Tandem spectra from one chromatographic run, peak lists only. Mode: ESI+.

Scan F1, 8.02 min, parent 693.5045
mass/charge | 295.1884 | 321.2088 | 377.2363 | 633.4795 | 633.5165
Height | 153 | 649 | 169 | 999 | 156

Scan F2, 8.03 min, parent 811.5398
mass/charge | 184.0734 | 185.0767 | 217.0179 | 262.2526 | 263.2567 | 612.6061 | 613.6087 | 616.5587 | 617.1767 | 617.5098 | 628.5337 | 628.5954 | 631.6207 | 649.6247 | 670.6204 | 752.5244 | 752.5867 | 793.6725
Height | 647 | 67 | 459 | 157 | 84 | 26 | 80 | 35 | 23 | 999 | 23 | 47 | 320 | 42 | 46 | 40 | 139 | 833

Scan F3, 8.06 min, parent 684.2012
mass/charge | 73.0496 | 147.0650 | 207.0323 | 221.0836 | 266.9987 | 281.0509 | 295.1048 | 324.9872 | 339.2901 | 341.0176 | 355.0703 | 359.0273 | 400.9855 | 429.0878 | 445.1214 | 475.0057 | 489.0538 | 684.2018
Height | 7 | 19 | 27 | 50 | 30 | 37 | 14 | 8 | 10 | 211 | 122 | 12 | 23 | 308 | 7 | 11 | 13 | 999

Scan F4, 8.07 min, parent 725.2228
mass/charge | 59.0649 | 207.0283 | 221.0830 | 341.0068 | 341.0155 | 341.0243 | 427.0127 | 603.0344 | 621.0293 | 643.5171 | 643.5363 | 665.0031
Height | 500 | 38 | 98 | 81 | 146 | 24 | 136 | 97 | 164 | 267 | 67 | 999

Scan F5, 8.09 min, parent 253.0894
mass/charge | 59.0645 | 88.9376 | 114.9539 | 116.9687 | 134.9798 | 152.9878 | 177.0300 | 195.0360 | 253.0900
Height | 445 | 25 | 37 | 803 | 67 | 32 | 12 | 999 | 81

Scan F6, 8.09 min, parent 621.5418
mass/charge | 195.0363 | 251.2557 | 262.2517 | 263.2540 | 264.2708 | 265.2514 | 265.2678 | 265.2743 | 280.2639 | 281.2687 | 283.2682 | 339.2864 | 341.3066 | 524.3443 | 585.5728 | 603.5352 | 603.5898 | 621.5406
Height | 25 | 45 | 389 | 253 | 24 | 50 | 14 | 29 | 32 | 30 | 22 | 419 | 38 | 47 | 97 | 781 | 999 | 602

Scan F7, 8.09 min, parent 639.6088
mass/charge | 265.2553 | 337.2729 | 338.2780 | 339.2899 | 340.2927 | 341.3053 | 342.3077 | 602.6227 | 603.5300 | 604.5362 | 622.5446
Height | 12 | 23 | 27 | 208 | 226 | 31 | 36 | 14 | 19 | 999 | 47

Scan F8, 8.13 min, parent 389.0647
mass/charge | 116.9686 | 134.9786 | 152.9892 | 195.0360 | 329.0085 | 371.0533 | 389.0637
Height | 329 | 49 | 20 | 999 | 18 | 165 | 46

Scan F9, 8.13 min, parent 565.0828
mass/charge | 116.9687 | 195.0353 | 252.9546 | 268.9494 | 286.9649 | 295.0070 | 310.9935 | 329.0082 | 353.0413 | 369.8885 | 371.0531 | 565.0785
Height | 53 | 306 | 20 | 37 | 31 | 11 | 45 | 116 | 43 | 14 | 999 | 112

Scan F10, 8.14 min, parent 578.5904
mass/charge | 266.2858 | 284.2941 | 312.3212 | 312.3316 | 560.5684 | 560.6025 | 578.5869
Height | 300 | 14 | 64 | 28 | 218 | 76 | 999

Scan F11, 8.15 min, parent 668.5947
mass/charge | 264.2677 | 282.2832 | 300.2908 | 318.3061 | 632.6340 | 650.6364 | 650.6692 | 668.5936
Height | 112 | 115 | 288 | 61 | 317 | 582 | 365 | 999

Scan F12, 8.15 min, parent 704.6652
mass/charge | 59.0624 | 59.0669 | 184.0730 | 185.0745 | 628.6321 | 704.6653
Height | 24 | 71 | 763 | 334 | 230 | 999

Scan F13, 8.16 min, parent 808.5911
mass/charge | 86.0991 | 146.9816 | 184.0731 | 264.2614 | 389.2992 | 389.3329 | 420.3233 | 625.5247 | 667.6087 | 749.5110 | 749.5743 | 808.5840
Height | 10 | 5 | 195 | 7 | 161 | 13 | 86 | 27 | 57 | 102 | 24 | 999

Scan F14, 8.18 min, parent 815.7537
mass/charge | 86.0987 | 104.1085 | 125.0004 | 166.0629 | 184.0737 | 184.8560 | 184.9688 | 185.0738 | 185.1727 | 614.6219 | 738.6127 | 797.6879 | 813.1133
Height | 30 | 10 | 77 | 14 | 999 | 87 | 30 | 30 | 12 | 15 | 15 | 206 | 158

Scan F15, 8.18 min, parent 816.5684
mass/charge | 86.0983 | 125.0005 | 184.0739 | 185.0764 | 798.6906 | 814.1100
Height | 14 | 38 | 999 | 246 | 95 | 78

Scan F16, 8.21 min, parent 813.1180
mass/charge | 184.0725 | 184.0869 | 264.2697 | 601.0339 | 617.9901 | 619.0010 | 619.0201 | 620.6263 | 632.5912 | 632.6302 | 813.1172
Height | 847 | 375 | 69 | 104 | 317 | 529 | 706 | 318 | 214 | 999 | 607

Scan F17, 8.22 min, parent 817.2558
mass/charge | 86.0986 | 125.0004 | 184.0740 | 185.0768 | 798.6848 | 814.1057 | 815.6923
Height | 17 | 32 | 999 | 157 | 39 | 45 | 31

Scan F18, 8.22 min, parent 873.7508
mass/charge | 184.0732 | 813.1104 | 814.5724 | 815.6967 | 873.7537
Height | 190 | 12 | 13 | 999 | 123

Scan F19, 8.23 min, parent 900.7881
mass/charge | 86.0985 | 184.0737 | 198.0885 | 695.6332 | 717.6151 | 829.7173 | 841.6064 | 878.6927 | 897.8082 | 900.7866
Height | 48 | 39 | 28 | 47 | 191 | 39 | 999 | 29 | 32 | 774

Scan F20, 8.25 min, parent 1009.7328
mass/charge | 184.0734 | 815.6976 | 1009.7288
Height | 124 | 999 | 241

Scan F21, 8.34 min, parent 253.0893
mass/charge | 59.0642 | 88.9392 | 114.9530 | 116.9688 | 134.9792 | 152.9893 | 195.0361 | 253.0900
Height | 410 | 24 | 30 | 735 | 50 | 24 | 999 | 78

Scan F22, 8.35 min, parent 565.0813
mass/charge | 116.9683 | 195.0356 | 252.9534 | 268.9491 | 310.9973 | 329.0060 | 353.0428 | 369.8887 | 371.0535 | 565.0842
Height | 30 | 241 | 12 | 35 | 50 | 147 | 26 | 18 | 999 | 90

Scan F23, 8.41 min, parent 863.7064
mass/charge | 184.0696 | 628.6421 | 668.6337 | 669.5641 | 680.6342 | 680.6751 | 792.6245 | 804.6221 | 851.6725 | 851.6958 | 863.6953
Height | 6 | 5 | 110 | 6 | 82 | 9 | 103 | 243 | 22 | 9 | 999

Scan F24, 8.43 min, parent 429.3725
mass/charge | 116.9698 | 119.0894 | 135.0814 | 157.0134 | 163.1094 | 165.0916 | 177.0950 | 191.1060 | 192.8980 | 193.0216 | 193.1234 | 195.0355 | 205.1249 | 235.0660 | 329.0033 | 371.0409 | 371.0562 | 429.3703
Height | 75 | 39 | 31 | 45 | 23 | 235 | 71 | 74 | 25 | 118 | 25 | 73 | 26 | 96 | 32 | 34 | 185 | 999

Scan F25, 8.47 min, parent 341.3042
mass/charge | 91.0556 | 152.0686 | 259.0649 | 341.3020
Height | 16 | 160 | 111 | 999

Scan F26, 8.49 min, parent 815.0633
mass/charge | 146.8743 | 184.0743 | 185.0769 | 324.9091 | 366.9738 | 427.0095 | 445.0075 | 445.0292 | 560.9743 | 603.0281 | 607.2001 | 621.0396 | 634.6443 | 652.6601 | 754.8810 | 797.0615 | 797.4697 | 815.0680
Height | 13 | 65 | 12 | 51 | 13 | 530 | 18 | 21 | 16 | 999 | 17 | 741 | 75 | 63 | 14 | 598 | 15 | 493

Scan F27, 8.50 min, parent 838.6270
mass/charge | 184.0744 | 217.0176 | 644.5928 | 654.6076 | 655.6197 | 655.6754 | 761.5057 | 773.5380 | 773.5576 | 778.6111 | 779.6068 | 820.7023 | 838.6365
Height | 11 | 90 | 999 | 10 | 88 | 11 | 17 | 12 | 12 | 17 | 199 | 11 | 627

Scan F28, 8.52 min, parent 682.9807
mass/charge | 59.0649 | 116.9670 | 195.0328 | 350.8759 | 452.9782 | 488.9561 | 626.9981 | 629.0024 | 682.9724
Height | 82 | 54 | 386 | 124 | 264 | 999 | 83 | 83 | 647

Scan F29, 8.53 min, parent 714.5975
mass/charge | 55.0821 | 149.1351 | 161.1347 | 175.1473 | 243.2089 | 369.3521 | 714.5998
Height | 11 | 18 | 19 | 79 | 23 | 999 | 857

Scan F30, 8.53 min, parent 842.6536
mass/charge | 116.9690 | 124.9999 | 134.9823 | 152.9844 | 184.0734 | 195.0362 | 195.9458 | 237.0817 | 577.5258 | 630.6167 | 648.6276 | 782.4460 | 783.5255 | 783.5635 | 783.6223 | 839.9534 | 842.6570
Height | 55 | 16 | 25 | 11 | 174 | 999 | 12 | 13 | 28 | 36 | 77 | 16 | 24 | 60 | 16 | 33 | 791

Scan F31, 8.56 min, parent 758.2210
mass/charge | 147.0658 | 207.0317 | 221.0846 | 266.9988 | 281.0508 | 295.1024 | 299.0606 | 326.9655 | 341.0167 | 355.0691 | 415.0356 | 429.0887 | 474.9980 | 503.1048 | 741.1960 | 755.8235 | 758.2189
Height | 21 | 15 | 36 | 9 | 167 | 9 | 10 | 15 | 76 | 53 | 58 | 94 | 6 | 135 | 6 | 14 | 999

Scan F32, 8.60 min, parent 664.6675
mass/charge | 59.0642 | 264.2681 | 266.2852 | 278.2824 | 279.2892 | 280.2953 | 339.2847 | 495.2593 | 496.2704 | 552.3279 | 606.6123 | 608.3797 | 608.4006 | 628.6315 | 629.5352 | 646.6435 | 647.5466 | 664.6683
Height | 129 | 31 | 26 | 76 | 89 | 24 | 23 | 43 | 28 | 89 | 49 | 32 | 59 | 30 | 205 | 500 | 51 | 999

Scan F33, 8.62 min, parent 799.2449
mass/charge | 217.0178 | 393.0371 | 411.0454 | 587.0527 | 605.0736 | 670.6091 | 781.0522 | 781.0835 | 799.2508
Height | 551 | 27 | 999 | 188 | 335 | 17 | 11 | 83 | 25

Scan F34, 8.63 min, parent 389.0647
mass/charge | 116.9688 | 134.9787 | 152.9893 | 195.0364 | 329.0068 | 371.0548 | 389.0637
Height | 351 | 49 | 25 | 999 | 20 | 155 | 49

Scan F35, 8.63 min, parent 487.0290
mass/charge | 146.8757 | 146.8911 | 195.0364 | 232.9835 | 324.9089 | 342.9087 | 427.0116 | 445.0130 | 487.0351
Height | 65 | 33 | 56 | 216 | 231 | 75 | 999 | 85 | 387

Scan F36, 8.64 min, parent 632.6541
mass/charge | 123.1175 | 252.2688 | 262.2521 | 263.2531 | 264.2667 | 266.2835 | 268.3022 | 278.2841 | 281.2711 | 282.2727 | 284.2932 | 286.3149 | 366.3770 | 614.6237
Height | 30 | 38 | 63 | 93 | 103 | 835 | 78 | 62 | 36 | 36 | 194 | 27 | 123 | 999

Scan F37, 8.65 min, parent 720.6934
mass/charge | 59.0628 | 59.0738 | 184.0764 | 579.5322 | 590.4690 | 605.5553 | 644.6262 | 690.6266 | 690.6669 | 720.6923
Height | 123 | 44 | 139 | 944 | 62 | 32 | 196 | 508 | 101 | 999

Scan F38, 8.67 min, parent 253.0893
mass/charge | 59.0640 | 88.9388 | 114.9532 | 116.9686 | 134.9792 | 152.9911 | 195.0359 | 253.0887
Height | 408 | 29 | 29 | 796 | 56 | 30 | 999 | 78

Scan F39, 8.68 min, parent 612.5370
mass/charge | 203.1777 | 313.2699 | 339.2878 | 369.3505 | 372.8893 | 487.0642 | 577.5146 | 577.5300 | 612.5440
Height | 45 | 209 | 87 | 91 | 15 | 35 | 205 | 82 | 999

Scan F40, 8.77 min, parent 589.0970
mass/charge | 140.9864 | 201.0438 | 219.0513 | 377.0650 | 395.0727 | 589.1025
Height | 20 | 384 | 28 | 17 | 999 | 102

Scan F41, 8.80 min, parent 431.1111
mass/charge | 116.9689 | 134.9787 | 195.0362 | 237.0835 | 431.1144
Height | 196 | 28 | 646 | 999 | 76

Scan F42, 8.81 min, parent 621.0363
mass/charge | 146.8718 | 232.9824 | 266.2846 | 284.2938 | 324.9069 | 324.9340 | 340.9080 | 342.9189 | 354.3728 | 427.0101 | 427.0431 | 445.0232 | 561.0047 | 602.6232 | 602.9577 | 603.0279 | 603.0830 | 621.0358
Height | 31 | 145 | 403 | 42 | 187 | 11 | 13 | 22 | 163 | 913 | 15 | 97 | 17 | 303 | 17 | 491 | 23 | 999

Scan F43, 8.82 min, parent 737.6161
mass/charge | 59.0648 | 179.0033 | 180.0100 | 195.0226 | 418.3306 | 419.3437 | 431.2823 | 432.2779 | 437.3788 | 450.2969 | 579.5345 | 579.5535 | 632.6404 | 684.5436 | 702.5716 | 702.6185 | 720.6107 | 737.6190
Height | 41 | 58 | 28 | 30 | 26 | 19 | 40 | 111 | 13 | 27 | 214 | 60 | 16 | 25 | 193 | 17 | 68 | 999

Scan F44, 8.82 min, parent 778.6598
mass/charge | 193.0153 | 209.0140 | 221.0481 | 237.0450 | 310.3153 | 461.2940 | 473.3261 | 489.3188 | 491.3405 | 579.5241 | 595.4802 | 713.5682 | 725.6079 | 731.5795 | 743.6155 | 760.6335 | 761.6219 | 778.6580
Height | 23 | 28 | 207 | 37 | 70 | 59 | 296 | 24 | 24 | 42 | 25 | 35 | 86 | 44 | 999 | 48 | 67 | 709

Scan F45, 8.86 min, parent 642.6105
mass/charge | 195.0366 | 313.2833 | 340.2404 | 341.3054 | 369.3357 | 560.0893 | 607.5650 | 624.5737 | 624.6372 | 625.5789 | 640.5491 | 642.6140
Height | 12 | 44 | 18 | 372 | 24 | 13 | 999 | 14 | 17 | 17 | 31 | 685

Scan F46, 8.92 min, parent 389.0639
mass/charge | 116.9689 | 134.9794 | 152.9891 | 195.0366 | 329.0099 | 371.0549 | 389.0648
Height | 335 | 51 | 24 | 999 | 15 | 148 | 48

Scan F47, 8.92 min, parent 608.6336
mass/charge | 116.9672 | 195.0356 | 268.3000 | 286.3096 | 339.2888 | 340.3585 | 414.2862 | 590.6252 | 591.5948 | 608.6307
Height | 12 | 16 | 249 | 54 | 11 | 98 | 9 | 304 | 14 | 999

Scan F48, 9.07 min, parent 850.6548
mass/charge | 184.0722 | 217.0172 | 547.3504 | 547.3607 | 551.5049 | 577.5173 | 656.6279 | 686.6420 | 791.5858 | 791.6270 | 792.5654 | 799.6252 | 815.6545 | 833.5924 | 833.6221 | 833.6667 | 848.0002 | 850.6635
Height | 93 | 24 | 27 | 14 | 19 | 33 | 111 | 21 | 20 | 13 | 10 | 67 | 101 | 10 | 10 | 19 | 14 | 999

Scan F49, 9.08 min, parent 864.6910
mass/charge | 184.0713 | 549.4849 | 601.5073 | 667.4998 | 670.6025 | 670.6633 | 670.7101 | 743.4515 | 743.5013 | 782.5590 | 804.5068 | 805.5494 | 805.6315 | 805.6675 | 806.5704 | 829.7299 | 846.6924 | 864.6885
Height | 38 | 28 | 15 | 12 | 31 | 442 | 8 | 36 | 12 | 114 | 13 | 29 | 34 | 13 | 23 | 9 | 35 | 999

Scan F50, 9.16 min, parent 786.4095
mass/charge | 184.0737 | 208.0003 | 358.2128 | 369.3510 | 579.5317 | 592.3039 | 592.4789 | 661.1180 | 699.4626 | 726.5681 | 783.9080 | 784.0688 | 786.4165
Height | 548 | 107 | 52 | 131 | 24 | 21 | 21 | 22 | 39 | 17 | 18 | 18 | 999

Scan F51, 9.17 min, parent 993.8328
mass/charge | 184.0732 | 195.0343 | 711.5756 | 713.5995 | 781.7195 | 933.6155 | 990.6841 | 990.7113 | 993.8345
Height | 160 | 18 | 11 | 6 | 12 | 13 | 6 | 7 | 999

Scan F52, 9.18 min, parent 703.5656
mass/charge | 184.0739 | 247.1317 | 317.2081 | 319.2231 | 335.2191 | 509.2933 | 563.4381 | 574.4711 | 585.4677 | 603.4677 | 604.4831 | 614.4634 | 615.4717 | 632.4749 | 685.5507 | 686.5613 | 701.3395 | 703.5626
Height | 40 | 21 | 19 | 7 | 40 | 9 | 21 | 9 | 10 | 10 | 6 | 28 | 161 | 27 | 107 | 13 | 7 | 999

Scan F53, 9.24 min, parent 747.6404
mass/charge | 59.0643 | 184.0734 | 185.0782 | 265.2505 | 285.1854 | 319.2213 | 450.3975 | 477.3373 | 606.5440 | 687.5602 | 687.5920 | 688.5637 | 688.5812 | 689.5845 | 729.5762 | 745.2814 | 747.6326
Height | 83 | 35 | 6 | 9 | 10 | 8 | 9 | 6 | 11 | 34 | 15 | 9 | 29 | 34 | 27 | 16 | 999

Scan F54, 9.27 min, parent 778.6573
mass/charge | 193.0169 | 209.0127 | 221.0485 | 237.0424 | 369.3537 | 461.2926 | 473.3276 | 489.3267 | 491.3404 | 683.5541 | 701.5660 | 713.5804 | 725.6138 | 731.5740 | 743.6194 | 760.6422 | 761.6282 | 778.6564
Height | 31 | 35 | 239 | 45 | 19 | 66 | 301 | 38 | 42 | 21 | 23 | 24 | 115 | 25 | 999 | 32 | 104 | 900

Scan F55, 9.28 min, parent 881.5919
mass/charge | 184.0798 | 217.0195 | 319.2197 | 319.2320 | 577.5087 | 599.4827 | 599.4992 | 687.4721 | 687.5647 | 761.5057 | 764.5953 | 785.5897 | 791.5338 | 791.5611 | 821.5876 | 822.6446 | 863.7530 | 881.5932
Height | 21 | 60 | 25 | 18 | 13 | 13 | 44 | 26 | 999 | 42 | 21 | 12 | 14 | 16 | 23 | 35 | 12 | 429

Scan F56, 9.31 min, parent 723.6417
mass/charge | 59.0639 | 59.0818 | 663.4427 | 700.6368 | 700.6734 | 723.6375
Height | 60 | 29 | 168 | 62 | 74 | 999

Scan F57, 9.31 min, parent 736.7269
mass/charge | 59.0641 | 179.0007 | 194.9928 | 397.3898 | 431.2827 | 437.3627 | 439.3634 | 463.3732 | 465.3923 | 523.4600 | 549.4844 | 577.5170 | 683.5547 | 701.5717 | 701.6094 | 718.6068 | 719.6357 | 736.7275
Height | 73 | 207 | 71 | 35 | 183 | 115 | 110 | 278 | 28 | 30 | 331 | 268 | 57 | 345 | 102 | 59 | 59 | 999

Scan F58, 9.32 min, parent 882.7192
mass/charge | 184.0759 | 337.2732 | 547.4692 | 571.4724 | 573.4847 | 575.4977 | 595.4703 | 597.4864 | 599.5005 | 600.5076 | 601.5190 | 611.4640 | 623.4999 | 625.5134 | 847.6914 | 864.7538 | 865.6887 | 882.7289
Height | 9 | 9 | 20 | 119 | 209 | 23 | 11 | 19 | 35 | 26 | 12 | 13 | 45 | 12 | 13 | 19 | 86 | 999

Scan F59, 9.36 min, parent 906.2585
mass/charge | 147.0658 | 207.0293 | 221.0808 | 266.9949 | 281.0511 | 295.1018 | 341.0203 | 355.0712 | 415.0435 | 429.0872 | 429.1254 | 475.0100 | 489.0555 | 503.1137 | 651.1435 | 845.9275 | 889.2197 | 906.2577
Height | 14 | 11 | 42 | 15 | 45 | 20 | 34 | 127 | 20 | 123 | 8 | 6 | 22 | 21 | 23 | 8 | 25 | 999

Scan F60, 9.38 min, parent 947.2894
mass/charge | 59.0631 | 586.3533 | 753.2040 | 753.2415 | 929.2087 | 947.2786
Height | 97 | 27 | 151 | 62 | 34 | 999

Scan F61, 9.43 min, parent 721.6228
mass/charge | 59.0644 | 282.3133 | 451.2231 | 580.5374 | 719.2133 | 721.6228
Height | 114 | 5 | 53 | 21 | 11 | 999

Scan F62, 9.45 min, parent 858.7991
mass/charge | 184.0740 | 195.0365 | 313.2754 | 545.4534 | 547.4711 | 549.4859 | 561.4484 | 571.4717 | 573.4880 | 575.5030 | 585.4444 | 587.4680 | 599.5031 | 601.5200 | 613.4791 | 793.5452 | 823.6763 | 841.6901
Height | 29 | 29 | 22 | 21 | 999 | 587 | 28 | 26 | 60 | 336 | 24 | 27 | 34 | 28 | 24 | 21 | 46 | 302

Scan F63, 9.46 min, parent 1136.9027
mass/charge | 195.0351 | 263.2299 | 359.2473 | 417.3678 | 421.2557 | 423.2705 | 547.4770 | 547.5004 | 549.4918 | 703.4909 | 703.5148 | 1059.7673 | 1076.7996 | 1106.8462 | 1118.8552 | 1133.2070 | 1133.2712 | 1136.9049
Height | 31 | 15 | 36 | 28 | 11 | 53 | 70 | 12 | 38 | 11 | 185 | 22 | 17 | 23 | 12 | 12 | 17 | 999

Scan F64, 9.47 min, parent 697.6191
mass/charge | 59.0642 | 399.3548 | 400.3660 | 433.3653 | 580.5187 | 697.6208
Height | 124 | 57 | 14 | 15 | 35 | 999

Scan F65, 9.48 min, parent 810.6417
mass/charge | 184.0728 | 340.0041 | 418.4550 | 436.4592 | 551.4960 | 578.5182 | 579.5281 | 725.5584 | 751.5226 | 751.5892 | 752.6422 | 807.9409 | 808.0038
Height | 999 | 55 | 55 | 120 | 58 | 93 | 52 | 35 | 74 | 33 | 62 | 80 | 45

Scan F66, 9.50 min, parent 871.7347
mass/charge | 179.1431 | 184.0693 | 195.0353 | 277.2159 | 486.3479 | 574.4999 | 575.4929 | 577.5104 | 589.4802 | 591.5090 | 615.4996 | 813.6733 | 853.7797 | 868.8508 | 868.9598 | 871.7293
Height | 14 | 12 | 173 | 50 | 16 | 13 | 49 | 75 | 100 | 13 | 89 | 10 | 37 | 11 | 16 | 999

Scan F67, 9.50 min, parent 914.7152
mass/charge | 569.4513 | 577.5144 | 579.5339 | 591.4895 | 595.4667 | 597.4874 | 599.4907 | 601.5153 | 613.4851 | 615.4959 | 617.5195 | 621.4747 | 645.4952 | 647.4981 | 879.7361 | 897.7133 | 897.7610 | 914.7131
Height | 26 | 22 | 18 | 23 | 21 | 17 | 17 | 60 | 17 | 100 | 49 | 17 | 23 | 23 | 56 | 64 | 73 | 999

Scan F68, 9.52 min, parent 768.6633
mass/charge | 137.1326 | 151.0758 | 184.0737 | 191.1065 | 211.0964 | 217.1989 | 310.3113 | 369.3543 | 397.3130 | 465.3721 | 491.4084 | 627.5286 | 652.4693 | 709.4999 | 750.7318 | 751.6230 | 751.6447 | 768.6609
Height | 22 | 80 | 125 | 75 | 28 | 28 | 26 | 24 | 30 | 21 | 43 | 79 | 22 | 54 | 55 | 56 | 65 | 999

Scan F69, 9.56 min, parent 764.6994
mass/charge | 263.2356 | 313.2826 | 465.3916 | 467.4073 | 491.4086 | 493.4248 | 495.4365 | 508.5064 | 519.4413 | 521.4551 | 547.4700 | 549.4867 | 575.5012 | 577.5122 | 579.5344 | 603.5295 | 747.6408 | 762.2428
Height | 77 | 41 | 431 | 999 | 989 | 564 | 50 | 43 | 581 | 204 | 466 | 678 | 906 | 65 | 406 | 145 | 48 | 87

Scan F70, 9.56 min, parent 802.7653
mass/charge | 184.0740 | 266.2876 | 284.2965 | 302.3048 | 503.4052 | 504.5142 | 505.4268 | 520.5064 | 522.5238 | 538.5126 | 540.5329 | 543.4460 | 546.5259 | 573.4906 | 601.5166 | 784.7510 | 800.1451 | 802.7613
Height | 36 | 15 | 26 | 16 | 49 | 43 | 50 | 90 | 312 | 31 | 94 | 15 | 16 | 36 | 183 | 130 | 15 | 999

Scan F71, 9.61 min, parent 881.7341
mass/charge | 59.0645 | 184.0745 | 217.0153 | 319.2210 | 523.4755 | 575.5015 | 577.5178 | 579.5352 | 580.5425 | 587.5033 | 687.5287 | 687.5656 | 762.5189 | 773.5505 | 796.6389 | 799.7231 | 821.6028 | 881.7291
Height | 27 | 32 | 12 | 44 | 43 | 29 | 39 | 15 | 34 | 43 | 16 | 271 | 17 | 34 | 79 | 23 | 20 | 999

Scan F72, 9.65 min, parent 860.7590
mass/charge | 547.4708 | 549.4864 | 561.4536 | 573.4857 | 575.5004 | 577.5221 | 587.4637 | 589.4804 | 601.5185 | 603.5309 | 843.7053
Height | 30 | 999 | 12 | 68 | 194 | 19 | 29 | 19 | 37 | 21 | 186

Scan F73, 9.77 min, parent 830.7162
mass/charge | 531.4446 | 533.4547 | 535.4703 | 545.4540 | 547.4763 | 548.5344 | 550.5542 | 557.4547 | 559.4684 | 573.4871 | 575.4972 | 587.4902 | 587.5311 | 599.5004 | 771.4855 | 812.7646 | 813.6893 | 830.7162
Height | 28 | 230 | 22 | 44 | 21 | 20 | 61 | 13 | 104 | 73 | 71 | 25 | 14 | 85 | 13 | 21 | 64 | 999

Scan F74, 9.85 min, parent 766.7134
mass/charge | 184.0722 | 237.2205 | 313.2734 | 465.3939 | 467.3697 | 467.4115 | 493.3884 | 493.4228 | 495.4387 | 521.4538 | 523.4704 | 549.4872 | 551.5037 | 565.5101 | 577.5179 | 581.5379 | 605.5406 | 764.2555
Height | 43 | 46 | 102 | 65 | 45 | 261 | 83 | 999 | 274 | 333 | 293 | 207 | 892 | 48 | 202 | 109 | 47 | 56

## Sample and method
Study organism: Homo sapiens/Rattus norvegicus
Study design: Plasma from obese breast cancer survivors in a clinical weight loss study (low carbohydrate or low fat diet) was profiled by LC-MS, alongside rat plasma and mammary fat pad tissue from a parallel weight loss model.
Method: QTOF positive mode
Dataset: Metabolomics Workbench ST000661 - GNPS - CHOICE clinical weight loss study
